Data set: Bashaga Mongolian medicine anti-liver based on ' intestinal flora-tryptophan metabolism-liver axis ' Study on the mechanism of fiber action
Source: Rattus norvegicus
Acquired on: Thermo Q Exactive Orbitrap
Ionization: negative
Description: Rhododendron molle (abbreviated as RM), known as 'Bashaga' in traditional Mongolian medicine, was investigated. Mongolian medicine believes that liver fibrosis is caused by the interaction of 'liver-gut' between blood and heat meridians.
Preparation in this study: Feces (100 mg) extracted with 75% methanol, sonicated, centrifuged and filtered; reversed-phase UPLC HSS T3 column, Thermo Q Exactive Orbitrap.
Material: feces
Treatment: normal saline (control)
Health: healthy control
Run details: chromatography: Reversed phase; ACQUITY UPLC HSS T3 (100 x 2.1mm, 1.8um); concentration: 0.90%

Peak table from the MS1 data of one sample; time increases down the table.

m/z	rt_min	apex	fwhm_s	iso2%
506.3561	5.39	7.5e4	22	-
409.2597	5.39	7.1e4	19	-
557.3695	5.39	6.4e4	24	-
142.8675	5.39	5.9e4	69	-
328.0523	5.39	5.5e4	19	-
301.2021	5.39	5.4e4	11	-
222.9130	5.39	4.8e4	30	-
516.3079	5.39	4.6e4	17	-
631.3269	5.42	4.8e5	9	27
680.3281	5.42	4.2e5	6	-
921.4847	5.42	2.7e5	9	-
649.2691	5.42	2.6e5	9	-
712.2648	5.42	2.1e5	9	-
487.1741	5.42	1.2e5	13	-
622.2661	5.42	9.5e4	9	-
533.3485	5.42	7.9e4	9	-
451.3067	5.42	7.5e4	9	-
782.5652	5.42	6.3e4	19	-
695.2749	5.46	3.5e5	9	-
407.2107	5.46	2.0e5	11	-
403.2494	5.46	1.5e5	11	-
498.2982	5.46	1.1e5	13	-
355.2494	5.46	7.3e4	11	-
120.8976	5.49	1.7e5	54	-
731.4948	5.49	1.3e5	9	-
459.1149	5.49	1.1e5	15	-
549.2526	5.49	8.4e4	9	-
585.4008	5.49	7.2e4	28	-
492.3420	5.49	6.4e4	26	-
243.1963	5.49	6.2e4	30	-
507.3692	5.49	4.9e4	32	-
233.8081	5.49	3.4e4	24	-
407.2804	5.53	4.8e5	11	-
309.2071	5.53	3.2e5	11	-
519.2786	5.53	1.9e5	9	-
306.8157	5.53	1.1e5	56	-
538.3536	5.53	9.6e4	7	-
451.2163	5.53	9.0e4	11	-
539.3589	5.53	7.4e4	22	-
448.3155	5.53	5.9e4	24	-
499.3271	5.53	3.9e4	45	-
447.2748	5.53	3.7e4	41	-
524.3316	5.53	2.6e4	15	-
462.2942	5.53	2.6e4	13	-
510.3258	5.57	2.2e5	7	-
891.4737	5.57	1.6e5	7	-
489.3586	5.57	1.6e5	13	-
208.9359	5.57	1.3e5	22	-
511.2726	5.57	8.0e4	17	-
513.2885	5.57	6.8e4	24	-
112.9979	5.57	5.1e4	19	-
190.8578	5.57	4.8e4	52	-
533.3114	5.57	3.5e4	17	-
221.1542	5.60	4.3e5	9	-
779.5464	5.60	2.4e5	7	-
279.1602	5.60	2.0e5	9	-
405.2647	5.60	1.9e5	9	-
550.1111	5.60	1.7e5	9	-
552.1891	5.60	1.6e5	13	-
485.2917	5.60	1.5e5	9	-
463.3430	5.60	1.4e5	20	-
365.2334	5.60	1.3e5	7	-
491.3383	5.60	1.3e5	87	-
603.1875	5.60	1.2e5	9	-
475.3435	5.60	1.1e5	35	-
220.1462	5.60	1.1e5	9	-
525.2886	5.60	1.0e5	11	-
552.1079	5.60	1.0e5	11	-
569.1804	5.60	9.8e4	19	-
578.1819	5.60	8.9e4	15	-
251.2015	5.60	8.4e4	7	-
527.2669	5.60	5.3e4	37	-
519.2271	5.60	4.9e4	9	-
542.1613	5.60	4.6e4	15	-
441.2857	5.60	2.5e4	43	-
326.9034	5.60	2.0e4	17	-
519.2965	5.60	2.0e4	15	-
487.3429	5.64	1.8e5	9	-
215.8802	5.64	1.5e5	230	-
541.3167	5.64	7.8e4	17	-
379.2155	5.64	7.3e4	13	-
525.1715	5.64	5.5e4	15	-
305.1760	5.64	5.3e4	15	-
105.9591	5.64	5.0e4	13	-
477.3587	5.64	4.8e4	26	-
533.2040	5.64	4.8e4	9	-
225.8970	5.64	3.7e4	43	-
476.3100	5.64	3.7e4	9	-
163.0028	5.64	3.4e4	17	-
231.8945	5.64	3.2e4	24	-
276.8679	5.64	1.9e4	15	-
349.2384	5.68	2.3e5	15	-
513.3433	5.68	1.3e5	15	-
241.9111	5.68	6.3e4	24	-
455.2806	5.68	6.1e4	9	-
386.2911	5.68	5.6e4	17	-
328.2212	5.68	4.2e4	11	-
681.1296	5.68	3.6e4	9	-
446.2992	5.68	3.4e4	17	-
464.3100	5.68	3.1e4	17	-
179.9354	5.68	3.1e4	17	-
196.9020	5.68	2.7e4	52	-
387.2542	5.71	4.6e5	9	-
339.1998	5.71	3.7e5	80	-
413.1633	5.71	2.9e5	6	-
381.2262	5.71	1.9e5	11	-
438.1034	5.71	1.4e5	6	-
664.3383	5.71	1.1e5	9	-
361.2055	5.71	1.1e5	19	-
383.2423	5.71	7.6e4	11	-
498.3518	5.71	7.1e4	24	-
469.2959	5.71	5.9e4	15	-
337.8768	5.71	5.3e4	61	-
567.2978	5.71	5.1e4	15	-
319.1913	5.71	4.9e4	9	-
216.8840	5.71	4.8e4	87	-
242.8948	5.71	4.7e4	15	-
195.8957	5.71	4.0e4	24	-
483.3322	5.71	4.0e4	17	-
641.4614	5.71	3.8e4	17	-
653.4260	5.71	3.6e4	35	-
501.2860	5.71	3.2e4	11	-
163.8459	5.71	3.1e4	15	-
246.8949	5.71	2.2e4	20	-
269.1760	5.71	2.1e4	15	-
482.2873	5.75	3.7e5	9	-
485.3273	5.75	3.0e5	11	-
363.2544	5.75	1.3e5	9	-
465.2980	5.75	8.6e4	15	-
325.1660	5.75	8.2e4	13	-
551.2601	5.75	7.2e4	15	-
207.1384	5.75	7.1e4	13	-
465.3584	5.75	3.8e4	15	-
189.8640	5.75	3.4e4	26	-
431.2800	5.75	2.9e4	22	-
182.9185	5.75	2.8e4	13	-
495.2783	5.78	3.6e5	13	-
748.3881	5.78	2.3e5	9	-
351.1846	5.78	1.4e5	17	-
293.2122	5.78	1.1e5	11	-
505.3170	5.78	8.2e4	15	-
359.2262	5.78	5.4e4	9	-
146.0236	5.78	4.7e4	82	-
569.3138	5.78	4.1e4	17	-
403.2160	5.78	2.7e4	9	-
495.3334	5.82	3.1e5	15	-
216.0127	5.82	9.9e4	280	-
583.1973	5.82	7.3e4	19	-
372.1665	5.82	7.2e4	9	-
540.3073	5.82	4.6e4	9	-
281.1758	5.82	4.3e4	24	-
643.4781	5.82	2.6e4	15	-
449.3274	5.86	5.0e5	26	-
505.3538	5.86	4.2e5	9	-
671.3496	5.86	4.1e5	11	-
317.1393	5.86	1.7e5	9	-
621.4007	5.86	1.7e5	9	-
688.3395	5.86	7.8e4	6	-
357.2648	5.86	5.6e4	22	-
391.1617	5.86	5.0e4	15	-
339.2173	5.86	4.0e4	13	-
459.2732	5.89	3.6e5	15	-
188.8939	5.89	3.2e5	141	-
487.1740	5.89	3.0e5	9	-
541.3149	5.89	2.8e5	9	-
598.1919	5.89	2.0e5	9	-
573.2516	5.89	2.0e5	9	-
783.5773	5.89	1.9e5	6	-
653.2378	5.89	1.7e5	9	-
427.2620	5.89	1.6e5	9	-
626.2185	5.89	1.6e5	9	-
600.1876	5.89	1.4e5	9	-
534.1925	5.89	1.1e5	13	-
320.8862	5.89	1.1e5	115	-
345.2103	5.89	1.1e5	11	-
211.1334	5.89	1.0e5	22	-
516.1501	5.89	7.9e4	11	-
559.1974	5.89	7.2e4	13	-
508.2006	5.89	7.2e4	6	-
743.3336	5.89	7.0e4	11	-
552.1269	5.89	6.8e4	9	-
287.2229	5.89	6.7e4	11	-
429.2602	5.89	6.6e4	9	-
554.2047	5.89	5.9e4	11	-
539.2682	5.89	5.9e4	17	-
521.2430	5.89	4.6e4	11	-
216.8841	5.89	3.6e4	35	-
237.0613	5.89	3.4e4	80	-
209.9185	5.89	2.2e4	17	-
524.1719	5.93	3.0e5	9	-
492.2345	5.93	2.4e5	11	-
468.2733	5.93	1.9e5	11	-
509.2245	5.93	1.7e5	9	-
417.2284	5.93	1.3e5	13	-
531.2998	5.93	8.8e4	9	-
453.2864	5.93	6.8e4	6	-
567.1534	5.93	6.7e4	11	-
667.4759	5.93	6.3e4	9	-
699.4133	5.93	6.1e4	6	-
404.2481	5.93	4.8e4	11	-
463.2707	5.93	4.1e4	26	-
389.2698	5.96	3.5e5	13	-
427.2104	5.96	9.2e4	9	-
501.3225	5.96	8.9e4	15	-
629.3299	5.96	8.7e4	22	-
407.2804	5.96	6.3e4	11	-
471.3306	5.96	3.5e4	37	-
485.3276	6.00	2.8e5	11	-
377.2699	6.00	2.4e5	6	-
389.2005	6.00	1.6e5	11	-
433.2958	6.00	4.6e4	9	-
341.2332	6.00	4.2e4	11	-
543.3359	6.00	4.1e4	9	-
551.3047	6.00	3.4e4	28	-
404.8462	6.00	3.2e4	22	-
205.9226	6.00	3.1e4	19	-
507.2776	6.00	2.9e4	19	-
168.9305	6.00	2.4e4	26	-
583.3849	6.00	1.8e4	24	-
279.8611	6.00	1.6e4	13	-
436.2469	6.03	3.0e5	11	-
521.3484	6.03	1.8e5	9	-
461.3278	6.03	1.4e5	39	-
437.2387	6.03	1.1e5	7	-
333.2071	6.03	5.2e4	26	-
480.3784	6.03	4.2e4	13	-
435.3119	6.03	3.4e4	13	-
163.9126	6.03	3.4e4	48	-
511.3638	6.03	3.1e4	33	-
501.2880	6.03	2.4e4	11	-
459.3118	6.07	1.6e5	50	-
643.3239	6.07	1.3e5	9	-
242.0278	6.07	1.3e5	9	-
343.2853	6.07	1.2e5	13	-
626.3333	6.07	1.1e5	9	-
479.2795	6.07	4.9e4	24	-
195.8956	6.07	3.1e4	17	-
521.3110	6.07	2.4e4	11	-
469.2959	6.11	1.6e5	9	-
265.2174	6.11	1.3e5	17	-
474.2627	6.11	9.0e4	19	-
423.2754	6.11	7.7e4	39	-
211.9208	6.11	6.7e4	28	-
612.9781	6.11	5.9e4	11	-
241.8888	6.11	5.3e4	45	-
489.3585	6.11	4.0e4	17	-
618.3033	6.11	3.9e4	15	-
257.2121	6.11	3.8e4	46	-
541.3743	6.11	3.8e4	32	-
465.2860	6.11	3.6e4	41	-
492.7709	6.11	3.1e4	15	-
433.2727	6.11	3.1e4	43	-
119.9457	6.11	2.8e4	20	-
283.1915	6.14	1.2e5	13	-
196.9059	6.14	1.0e5	71	-
249.1131	6.14	9.9e4	9	-
499.3091	6.14	9.4e4	17	-
539.1909	6.14	6.2e4	6	-
383.1900	6.14	5.4e4	13	-
527.3035	6.14	4.5e4	39	-
659.3183	6.14	4.0e4	13	-
188.9120	6.14	3.9e4	72	-
462.2688	6.14	3.9e4	19	-
245.9033	6.14	3.0e4	56	-
163.0027	6.14	1.8e4	30	-
191.9277	6.14	1.7e4	15	-
387.2542	6.18	1.9e5	11	-
388.3070	6.18	1.6e5	13	-
523.3098	6.18	1.5e5	9	-
433.2593	6.18	1.5e5	11	-
475.3436	6.18	1.1e5	52	-
379.2103	6.18	9.5e4	9	-
562.3152	6.18	9.4e4	11	-
361.2417	6.18	7.8e4	13	-
479.3741	6.18	7.8e4	30	-
411.1478	6.18	7.5e4	11	-
383.2442	6.18	4.9e4	9	-
485.2913	6.18	4.4e4	15	-
375.2199	6.18	3.9e4	24	-
250.8580	6.18	1.7e4	13	-
445.2961	6.22	1.9e5	11	-
249.8487	6.22	1.6e5	52	-
405.2314	6.22	8.8e4	13	-
217.8652	6.22	8.7e4	46	-
586.3142	6.22	6.3e4	11	-
234.8555	6.22	5.7e4	43	-
241.9113	6.22	5.7e4	11	-
339.2541	6.22	5.3e4	13	-
407.1890	6.22	4.5e4	11	-
147.9409	6.22	4.5e4	24	-
419.2442	6.22	4.3e4	7	-
381.9599	6.22	3.2e4	13	-
251.2016	6.22	2.9e4	11	-
214.9166	6.22	2.7e4	24	-
419.2807	6.22	2.6e4	26	-
509.2887	6.25	2.2e5	28	-
640.4505	6.25	6.1e4	50	-
524.2967	6.25	5.5e4	9	-
191.9314	6.25	4.2e4	22	-
248.9217	6.25	3.7e4	20	-
195.9145	6.25	3.4e4	48	-
289.7956	6.25	3.3e4	17	-
204.8632	6.25	3.3e4	15	-
172.8670	6.25	2.8e4	20	-
292.8965	6.25	2.8e4	15	-
447.3117	6.29	2.9e5	11	-
433.3324	6.29	1.9e5	9	-
331.1917	6.29	1.9e5	11	-
335.2228	6.29	1.3e5	9	-
381.2263	6.29	7.6e4	15	-
377.2099	6.29	7.5e4	9	-
413.1630	6.29	6.0e4	13	-
275.9060	6.29	4.6e4	74	-
185.9255	6.29	3.0e4	50	-
409.2363	6.29	2.7e4	15	-
455.3169	6.32	5.1e5	9	-
408.2518	6.32	1.4e5	7	-
468.2367	6.32	1.4e5	9	-
215.1647	6.32	9.2e4	9	-
281.1322	6.32	5.2e4	43	-
145.9406	6.32	4.0e4	46	-
299.8244	6.32	3.4e4	17	-
192.9583	6.32	3.3e4	15	-
455.2478	6.36	2.7e5	11	25
309.2072	6.36	2.2e5	11	-
435.2754	6.36	1.8e5	15	-
287.2228	6.36	1.7e5	9	-
171.0191	6.36	1.2e5	217	-
467.2472	6.36	8.7e4	9	-
467.3013	6.36	7.1e4	17	-
513.2882	6.36	5.9e4	15	-
489.1946	6.36	5.6e4	11	-
523.3278	6.36	4.3e4	24	-
212.8841	6.40	3.5e5	163	-
603.2624	6.40	3.3e5	9	-
242.8998	6.40	2.1e5	84	-
618.1736	6.40	1.8e5	9	-
878.5347	6.40	1.8e5	9	-
241.2164	6.40	1.7e5	13	-
477.3586	6.40	1.4e5	30	-
438.2878	6.40	1.2e5	17	-
482.2937	6.40	1.1e5	7	-
584.1926	6.40	1.0e5	9	-
582.1970	6.40	1.0e5	7	-
241.9112	6.40	7.9e4	22	-
620.2510	6.40	7.7e4	11	-
637.4315	6.40	6.5e4	52	-
341.1963	6.40	5.8e4	13	-
801.3742	6.40	5.3e4	13	-
529.2840	6.40	5.2e4	17	-
501.2586	6.40	4.8e4	13	-
344.8648	6.40	2.6e4	41	-
218.9229	6.40	2.2e4	20	-
234.1578	6.40	1.7e4	15	-
166.8908	6.43	1.6e5	113	-
538.3140	6.43	1.5e5	11	-
120.8976	6.43	1.5e5	35	-
639.4476	6.43	1.5e5	58	-
387.2544	6.43	1.1e5	13	-
537.3253	6.43	9.8e4	11	-
539.2999	6.43	9.6e4	9	-
425.2908	6.43	9.4e4	28	-
531.2996	6.43	8.2e4	9	-
356.0470	6.43	6.7e4	20	-
196.8106	6.43	5.9e4	20	-
608.2183	6.43	5.2e4	20	-
602.2539	6.43	4.8e4	9	-
472.8335	6.43	4.5e4	54	-
478.3255	6.43	2.6e4	22	-
296.8513	6.43	2.4e4	28	-
203.7987	6.43	2.3e4	26	-
518.2509	6.43	1.9e4	13	-
759.4318	6.47	3.5e5	9	-
584.2127	6.47	3.0e5	9	52
507.3325	6.47	1.9e5	11	-
312.2263	6.47	1.9e5	9	-
622.1867	6.47	1.8e5	11	-
620.1910	6.47	1.7e5	11	-
411.2154	6.47	1.4e5	9	-
487.3429	6.47	1.4e5	20	-
482.2523	6.47	1.3e5	9	-
449.2912	6.47	1.3e5	9	-
663.4448	6.47	3.8e4	20	-
315.8253	6.47	3.6e4	22	-
508.2556	6.47	2.7e4	15	-
445.2960	6.50	3.1e5	11	-
642.4668	6.50	2.5e5	24	-
221.8419	6.50	1.2e5	69	-
157.8620	6.50	6.4e4	20	-
190.0137	6.50	6.4e4	11	-
370.8390	6.50	5.9e4	48	-
192.9281	6.50	5.9e4	43	-
229.9156	6.50	4.7e4	54	-
155.8646	6.50	3.6e4	26	-
210.9494	6.50	3.4e4	43	-
209.0661	6.50	3.2e4	35	-
268.7791	6.50	3.0e4	26	-
483.3326	6.50	2.8e4	28	-
257.8191	6.54	1.9e5	80	-
497.2942	6.54	1.9e5	17	-
